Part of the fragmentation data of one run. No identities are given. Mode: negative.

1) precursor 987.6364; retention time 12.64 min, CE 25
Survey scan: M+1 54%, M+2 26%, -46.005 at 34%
strong (>30%): 174.956
medium (5-30%): 146.961
weak (<5%): 118.966 204.861 329.402 449.773 701.506

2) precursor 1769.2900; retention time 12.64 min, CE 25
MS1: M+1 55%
strong (>30%): 281.249 728.562 729.563
medium (5-30%): 104.418 175.726 223.424 250.106 282.253 302.012 333.281 796.554 1252.641 1275.694 1415.321

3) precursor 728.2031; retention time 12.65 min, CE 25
strong (>30%): 281.249
medium (5-30%): 464.316
weak (<5%): 309.281 446.306

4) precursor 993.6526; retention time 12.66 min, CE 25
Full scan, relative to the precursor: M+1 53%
strong (>30%): 112.985
medium (5-30%): 89.024 101.023 139.158 180.974 252.915 292.952 301.951 346.039 673.314 797.655 947.721

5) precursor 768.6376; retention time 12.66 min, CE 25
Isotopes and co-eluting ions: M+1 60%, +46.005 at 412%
strong (>30%): 89.024 101.023 113.024 119.034 305.250 606.582 768.627
medium (5-30%): 132.982 190.203 210.943

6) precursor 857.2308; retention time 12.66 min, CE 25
strong (>30%): 797.657
medium (5-30%): 78.958 168.043

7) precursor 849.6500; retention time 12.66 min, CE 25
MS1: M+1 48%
strong (>30%): 797.658 799.669
medium (5-30%): 168.043 198.088 271.041 279.185 301.949 621.291

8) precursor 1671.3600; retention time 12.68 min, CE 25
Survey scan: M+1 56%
strong (>30%): 797.657 798.661
medium (5-30%): 78.958 168.043
weak (<5%): 799.666

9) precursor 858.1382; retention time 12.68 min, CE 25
strong (>30%): 168.043 797.657 798.661
medium (5-30%): 78.958

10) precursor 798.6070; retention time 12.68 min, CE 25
strong (>30%): 78.958 168.043
medium (5-30%): 122.985 169.047

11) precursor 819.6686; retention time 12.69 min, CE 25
strong (>30%): 281.250 282.253 759.633
medium (5-30%): 168.043 310.285
weak (<5%): 78.958 210.247 224.024 309.280 495.367

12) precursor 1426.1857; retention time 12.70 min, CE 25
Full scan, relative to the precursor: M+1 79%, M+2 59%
strong (>30%): 797.655
medium (5-30%): 217.813 220.773 732.159 1346.920

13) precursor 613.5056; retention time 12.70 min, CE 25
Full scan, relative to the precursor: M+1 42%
strong (>30%): 108.094 114.125 301.903 360.885 429.477 533.038

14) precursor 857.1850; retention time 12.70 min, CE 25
strong (>30%): 797.657
medium (5-30%): 78.958 168.043

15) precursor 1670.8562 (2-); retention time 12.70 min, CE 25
strong (>30%): 797.657 798.661
weak (<5%): 78.958 168.043 857.679 858.683

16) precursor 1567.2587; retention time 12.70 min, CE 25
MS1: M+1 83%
strong (>30%): 335.297 754.577
medium (5-30%): 281.250 301.882 301.951 307.263 309.281 436.286 1106.125
weak (<5%): 78.764 92.095 101.041 223.441 447.288 551.247 1100.342

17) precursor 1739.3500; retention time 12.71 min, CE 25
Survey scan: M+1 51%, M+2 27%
strong (>30%): 112.985
medium (5-30%): 797.656 798.659
weak (<5%): 78.958 168.042 301.950

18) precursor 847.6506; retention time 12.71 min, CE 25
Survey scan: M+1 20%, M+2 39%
strong (>30%): 797.657
medium (5-30%): 168.043
weak (<5%): 78.958 192.942 301.904 303.237 374.996 599.536 702.924 787.657

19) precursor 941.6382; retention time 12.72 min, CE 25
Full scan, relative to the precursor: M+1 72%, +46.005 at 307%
strong (>30%): 128.959 797.652
medium (5-30%): 114.863 118.917 125.110 149.956 154.962 168.042 240.754 426.940

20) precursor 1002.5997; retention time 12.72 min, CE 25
strong (>30%): 267.970 658.345
medium (5-30%): 106.136 449.194 659.032 942.584

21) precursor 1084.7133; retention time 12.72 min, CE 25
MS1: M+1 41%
strong (>30%): 112.985
medium (5-30%): 166.911 170.142 203.861 217.854 315.209

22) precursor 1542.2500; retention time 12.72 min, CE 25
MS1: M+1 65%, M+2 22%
strong (>30%): 281.249 728.562
medium (5-30%): 282.253 309.280 310.284 464.316 729.565
weak (<5%): 78.958 335.296 465.319 754.585 755.559

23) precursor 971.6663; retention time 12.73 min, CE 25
strong (>30%): 89.024 101.024 113.024 119.034 161.045 179.056 647.620
medium (5-30%): 83.013 85.029 87.008 97.028 102.027 115.920 130.983 131.035 143.034 158.978 221.066 365.346 646.614 791.662 809.674

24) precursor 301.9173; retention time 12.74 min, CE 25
strong (>30%): 81.188 81.692 110.926 137.565 171.291 184.382 268.787

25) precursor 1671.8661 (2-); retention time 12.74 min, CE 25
strong (>30%): 797.657 798.661
medium (5-30%): 168.043 799.664 858.681
weak (<5%): 78.958 857.679 859.682

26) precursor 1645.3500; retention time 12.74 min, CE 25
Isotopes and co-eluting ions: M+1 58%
strong (>30%): 771.642 772.645 797.657 798.661
medium (5-30%): 78.958 168.043
weak (<5%): 122.985 773.646 799.658 857.674

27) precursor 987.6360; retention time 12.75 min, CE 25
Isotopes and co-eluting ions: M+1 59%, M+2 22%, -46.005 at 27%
strong (>30%): 174.956
medium (5-30%): 146.961

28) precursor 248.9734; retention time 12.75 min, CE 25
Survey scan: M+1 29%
strong (>30%): 248.974
weak (<5%): 205.220 219.963

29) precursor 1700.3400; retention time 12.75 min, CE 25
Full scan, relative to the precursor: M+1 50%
strong (>30%): 797.657 798.660
medium (5-30%): 78.958 168.043 281.251 335.297 754.579 826.638 827.646
weak (<5%): 79.525 96.446 113.507 138.245 200.949 218.319 282.254 285.022 306.228 337.317 728.551 748.565

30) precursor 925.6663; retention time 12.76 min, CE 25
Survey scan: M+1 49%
strong (>30%): 112.985
medium (5-30%): 797.657

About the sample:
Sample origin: Homo sapiens
Instrument: ABI Sciex 6600 TripleTOF
Sample: strain: PLC/PRF/5 (PLC) hepatocellular carcinoma cell line; genotype: wild type; material: Cultured cells; chromatography: HILIC; ACQUITY UPLC BEH Amide (100 x 2.1mm,1.7um)
Title: A Mammalian Conserved Circular RNA CircLARP2 Regulates Hepatocellular Carcinoma Metastasis and Lipid Metabolism (Part 1)
Repository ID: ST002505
